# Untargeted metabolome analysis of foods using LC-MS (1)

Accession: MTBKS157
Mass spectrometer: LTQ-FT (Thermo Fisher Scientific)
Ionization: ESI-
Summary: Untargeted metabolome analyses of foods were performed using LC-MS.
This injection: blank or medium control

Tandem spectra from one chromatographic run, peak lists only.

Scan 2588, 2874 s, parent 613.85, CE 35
296.92 (13), 308.84 (11), 328.10 (5), 368.27 (20), 412.34 (10), 484.10 (17), 495.72 (41), 524.31 (93), 528.06 (24), 540.07 (34), 550.90 (8), 560.07 (29), 566.09 (28), 567.19 (19), 568.03 (100), 570.28 (12), 572.06 (12), 577.12 (8), 586.72 (19), 590.38 (27), 591.35 (9), 592.04 (46), 595.17 (61), 596.01 (75), 596.77 (15), 604.22 (32), 606.90 (28)

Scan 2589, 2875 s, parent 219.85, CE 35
172.97 (3), 201.03 (100), 201.99 (26), 203.06 (2)

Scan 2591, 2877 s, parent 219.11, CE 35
175.09 (3), 201.04 (100), 201.89 (8)

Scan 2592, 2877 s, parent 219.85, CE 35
174.99 (3), 201.06 (100), 202.04 (25), 202.99 (5)

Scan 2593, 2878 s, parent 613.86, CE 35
352.04 (10), 355.71 (2), 357.47 (11), 366.90 (15), 382.14 (5), 385.30 (12), 467.26 (11), 485.76 (7), 517.12 (13), 531.31 (8), 544.72 (6), 546.00 (4), 550.98 (7), 553.69 (24), 559.57 (13), 567.26 (42), 567.97 (11), 569.73 (5), 575.18 (7), 577.55 (27), 582.32 (11), 586.62 (10), 588.52 (6), 593.78 (7), 595.55 (100), 596.22 (57), 613.76 (3)

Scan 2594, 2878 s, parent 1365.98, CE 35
927.34 (31), 1106.14 (100), 1205.92 (14), 1343.91 (38), 1347.69 (37)

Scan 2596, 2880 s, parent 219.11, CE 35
175.12 (3), 201.07 (100), 201.97 (5)

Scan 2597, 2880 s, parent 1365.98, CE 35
1205.71 (100), 1303.45 (49), 1321.60 (62)

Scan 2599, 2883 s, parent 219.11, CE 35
175.04 (4), 201.10 (100), 201.91 (6)

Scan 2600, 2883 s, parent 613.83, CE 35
339.34 (9), 425.18 (8), 467.30 (8), 499.57 (30), 503.06 (7), 515.24 (9), 517.19 (8), 521.93 (36), 534.54 (7), 539.31 (11), 542.59 (18), 549.15 (14), 564.25 (10), 567.18 (42), 568.48 (25), 569.86 (8), 577.23 (18), 578.22 (100), 591.88 (22), 595.28 (80), 595.93 (17), 613.97 (28)

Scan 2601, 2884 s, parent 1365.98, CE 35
1346.84 (100)

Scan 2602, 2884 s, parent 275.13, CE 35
195.12 (2), 229.09 (5), 230.95 (3), 239.13 (21), 241.03 (5), 257.21 (100)

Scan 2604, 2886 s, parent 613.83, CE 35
330.47 (11), 353.25 (10), 391.42 (12), 407.06 (5), 414.01 (18), 415.43 (10), 463.64 (6), 475.06 (10), 503.90 (15), 525.22 (11), 527.63 (19), 533.40 (27), 546.23 (27), 554.94 (20), 555.64 (11), 559.98 (23), 567.98 (100), 569.22 (24), 571.11 (22), 577.55 (23), 578.16 (22), 587.19 (7), 590.42 (16), 595.30 (17), 604.32 (30), 614.05 (8)

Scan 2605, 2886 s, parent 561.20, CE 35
313.53 (12), 323.60 (5), 447.45 (3), 461.14 (19), 470.96 (3), 486.87 (14), 497.39 (6), 499.28 (10), 503.37 (5), 513.97 (14), 515.46 (43), 516.11 (6), 517.11 (8), 520.11 (10), 524.80 (9), 528.85 (9), 532.85 (15), 537.88 (19), 538.90 (10), 542.92 (59), 543.67 (29), 552.04 (100)

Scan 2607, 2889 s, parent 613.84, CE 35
254.27 (6), 303.30 (12), 351.26 (12), 357.28 (17), 376.20 (5), 387.29 (7), 421.05 (11), 463.18 (7), 486.31 (8), 520.75 (10), 523.03 (15), 549.63 (14), 552.16 (5), 555.28 (5), 561.22 (6), 565.32 (4), 566.79 (5), 568.12 (52), 576.74 (31), 578.33 (4), 580.49 (36), 590.44 (7), 591.86 (27), 595.07 (8), 596.06 (55), 596.73 (14), 598.58 (21), 604.30 (100), 605.69 (36)

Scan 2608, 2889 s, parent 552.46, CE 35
220.87 (6), 318.12 (9), 383.05 (6), 405.24 (4), 407.11 (8), 416.36 (4), 437.24 (8), 456.14 (6), 464.15 (14), 479.66 (2), 488.79 (43), 490.79 (36), 501.77 (5), 504.82 (8), 505.70 (19), 507.64 (100), 508.82 (9), 509.95 (4), 511.99 (37), 514.76 (24), 516.22 (10), 517.34 (12), 532.18 (9), 533.19 (11), 533.82 (22), 534.74 (26), 535.52 (13), 536.32 (6), 543.95 (40), 547.17 (5), 550.39 (6)

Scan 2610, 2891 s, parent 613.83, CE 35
266.25 (36), 370.68 (28), 397.78 (19), 412.28 (21), 422.97 (8), 436.92 (39), 439.55 (14), 452.42 (20), 454.98 (32), 472.22 (11), 483.13 (9), 501.87 (12), 512.71 (6), 517.30 (18), 542.05 (17), 550.85 (7), 552.39 (18), 554.94 (58), 555.86 (100), 567.39 (16), 568.00 (82), 569.65 (62), 594.35 (28), 595.83 (61)

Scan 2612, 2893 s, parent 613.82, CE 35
437.13 (6), 442.16 (24), 480.80 (12), 491.15 (33), 499.81 (26), 517.85 (15), 520.81 (30), 526.07 (15), 539.05 (7), 545.16 (13), 546.17 (9), 547.18 (61), 550.90 (15), 559.38 (47), 566.98 (24), 568.12 (26), 569.91 (59), 577.32 (63), 577.95 (12), 581.79 (13), 594.12 (18), 595.67 (100), 598.26 (22), 604.41 (27), 610.67 (12)

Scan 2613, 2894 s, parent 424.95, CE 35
142.74 (13), 210.93 (16), 215.84 (9), 243.99 (12), 256.08 (8), 269.12 (12), 277.14 (11), 292.30 (10), 294.85 (40), 310.02 (5), 329.04 (33), 336.57 (37), 337.82 (8), 345.06 (13), 352.97 (43), 358.22 (18), 363.41 (28), 365.20 (9), 367.14 (10), 378.38 (21), 379.10 (8), 380.92 (66), 383.01 (54), 386.25 (32), 387.12 (25), 389.19 (14), 405.28 (12), 406.47 (8), 407.14 (100)

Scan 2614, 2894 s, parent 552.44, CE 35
172.06 (22), 179.80 (11), 197.77 (3), 270.07 (8), 278.13 (6), 356.25 (23), 388.26 (19), 392.96 (13), 439.30 (17), 450.78 (3), 452.40 (20), 461.31 (12), 472.45 (17), 477.85 (5), 478.97 (14), 485.18 (6), 487.69 (4), 499.17 (40), 503.89 (22), 505.89 (40), 507.02 (7), 508.01 (50), 514.26 (13), 516.02 (30), 524.07 (5), 533.05 (7), 533.90 (100), 534.98 (40), 536.61 (6), 537.71 (24), 544.09 (25)

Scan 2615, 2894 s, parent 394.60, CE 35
226.82 (21), 237.22 (6), 242.10 (8), 261.25 (11), 279.25 (7), 298.90 (33), 301.26 (8), 309.28 (30), 321.22 (21), 322.10 (10), 327.02 (35), 331.28 (23), 332.38 (9), 333.61 (23), 335.22 (11), 336.28 (21), 348.13 (86), 349.03 (71), 349.92 (21), 351.04 (20), 355.33 (9), 356.22 (23), 358.10 (100), 359.06 (63), 362.84 (12), 365.32 (9), 368.14 (10), 372.08 (60), 374.30 (29), 376.22 (15), 377.10 (69), 378.06 (8), 379.42 (7), 385.02 (26)

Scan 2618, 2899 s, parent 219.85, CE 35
175.08 (2), 201.08 (100), 202.12 (25)

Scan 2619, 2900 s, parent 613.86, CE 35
342.35 (13), 399.99 (10), 417.21 (6), 467.32 (24), 472.31 (42), 482.88 (8), 505.42 (6), 517.27 (22), 526.82 (27), 532.09 (4), 539.41 (22), 542.31 (14), 548.85 (15), 550.00 (11), 551.26 (11), 565.83 (11), 567.20 (100), 568.09 (60), 576.93 (7), 578.06 (23), 582.19 (25), 590.35 (17), 591.45 (11), 593.54 (9), 595.54 (48)

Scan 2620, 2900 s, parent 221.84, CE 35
81.07 (3), 93.02 (2), 97.13 (8), 123.07 (6), 155.09 (3), 163.15 (5), 164.04 (2), 177.30 (10), 177.91 (2), 184.99 (7), 192.97 (6), 203.05 (93), 203.91 (100), 205.13 (8), 217.00 (7)

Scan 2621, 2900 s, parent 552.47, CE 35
221.88 (17), 308.20 (11), 406.36 (24), 409.21 (8), 446.20 (16), 463.57 (8), 467.01 (10), 478.87 (8), 488.11 (5), 492.64 (5), 505.83 (28), 506.82 (100), 507.80 (6), 509.88 (15), 514.21 (21), 516.90 (12), 521.12 (17), 523.06 (4), 526.25 (19), 528.69 (27), 529.88 (10), 533.84 (40), 534.69 (81), 535.37 (7), 543.39 (34), 552.76 (5)

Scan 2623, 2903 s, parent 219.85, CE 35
172.99 (2), 175.09 (4), 201.07 (100), 202.04 (18), 203.08 (3)

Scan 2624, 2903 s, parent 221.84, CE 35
137.08 (3), 150.03 (6), 154.10 (3), 175.85 (5), 176.92 (11), 177.97 (20), 180.15 (5), 185.04 (2), 192.06 (3), 193.23 (3), 201.15 (3), 203.14 (100), 203.93 (90), 205.08 (10), 206.10 (5), 221.84 (4)

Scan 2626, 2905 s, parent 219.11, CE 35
175.00 (4), 201.07 (100), 201.82 (6), 203.10 (2)

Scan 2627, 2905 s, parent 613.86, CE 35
399.06 (8), 447.33 (17), 451.82 (35), 454.25 (31), 463.16 (32), 465.73 (16), 479.20 (23), 479.91 (12), 489.18 (49), 522.03 (26), 523.90 (24), 526.71 (23), 528.76 (59), 539.91 (7), 540.63 (28), 546.07 (63), 551.04 (11), 554.85 (35), 566.99 (35), 568.13 (70), 569.41 (17), 577.73 (9), 581.38 (53), 582.05 (20), 583.30 (34), 590.42 (35), 591.08 (46), 595.15 (28), 596.14 (100), 604.40 (20)

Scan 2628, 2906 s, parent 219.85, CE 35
175.14 (3), 201.07 (100), 202.13 (26)

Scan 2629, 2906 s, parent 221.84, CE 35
93.04 (2), 125.10 (4), 129.84 (2), 137.05 (2), 142.05 (4), 149.21 (2), 160.88 (2), 161.83 (4), 177.13 (22), 178.14 (4), 185.78 (5), 193.04 (18), 203.28 (100), 203.96 (80), 204.81 (3), 218.89 (2), 221.88 (18)

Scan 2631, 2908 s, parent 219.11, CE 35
175.14 (3), 201.04 (100), 201.96 (3)

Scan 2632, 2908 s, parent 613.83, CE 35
356.77 (23), 420.89 (15), 467.74 (5), 478.13 (9), 488.97 (11), 497.03 (9), 500.06 (4), 507.16 (11), 510.49 (8), 524.10 (15), 526.10 (9), 529.12 (24), 546.84 (15), 556.21 (37), 557.50 (14), 566.99 (22), 567.96 (69), 568.87 (13), 569.87 (31), 570.69 (15), 577.24 (12), 578.08 (56), 581.50 (25), 582.75 (11), 590.52 (5), 595.18 (100), 596.07 (45), 603.97 (46)

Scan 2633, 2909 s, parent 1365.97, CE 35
1296.37 (100), 1365.70 (91)

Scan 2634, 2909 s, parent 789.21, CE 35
258.86 (18), 418.28 (26), 471.39 (11), 494.56 (12), 588.57 (18), 593.89 (28), 679.12 (9), 687.95 (10), 701.21 (100), 702.26 (53), 709.71 (31), 721.16 (37), 727.11 (46), 736.77 (26), 742.95 (15), 760.99 (18), 770.24 (31), 779.72 (90)

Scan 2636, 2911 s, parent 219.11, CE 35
175.09 (4), 182.89 (2), 201.09 (100), 201.74 (5), 203.07 (3)

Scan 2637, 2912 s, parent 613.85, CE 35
325.18 (8), 355.97 (12), 357.30 (3), 473.03 (3), 478.45 (7), 491.65 (12), 496.80 (4), 517.92 (5), 523.16 (17), 524.38 (17), 526.88 (12), 538.19 (7), 541.57 (9), 546.02 (3), 552.94 (7), 555.03 (12), 558.72 (18), 567.84 (100), 570.56 (10), 575.77 (24), 579.45 (5), 583.08 (3), 595.09 (32), 596.16 (27), 597.08 (9), 599.83 (6)

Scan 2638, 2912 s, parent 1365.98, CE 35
1106.12 (100), 1217.94 (42)

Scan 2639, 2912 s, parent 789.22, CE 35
283.08 (16), 419.39 (18), 437.43 (30), 501.13 (26), 621.32 (36), 663.29 (26), 688.76 (16), 695.38 (25), 698.85 (16), 701.40 (100), 702.86 (37), 742.86 (20), 743.46 (64), 752.79 (19), 756.82 (56), 768.83 (15), 770.58 (23), 771.84 (72), 774.42 (33)

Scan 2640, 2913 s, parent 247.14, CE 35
202.78 (5), 211.05 (4), 229.13 (100), 231.11 (3)
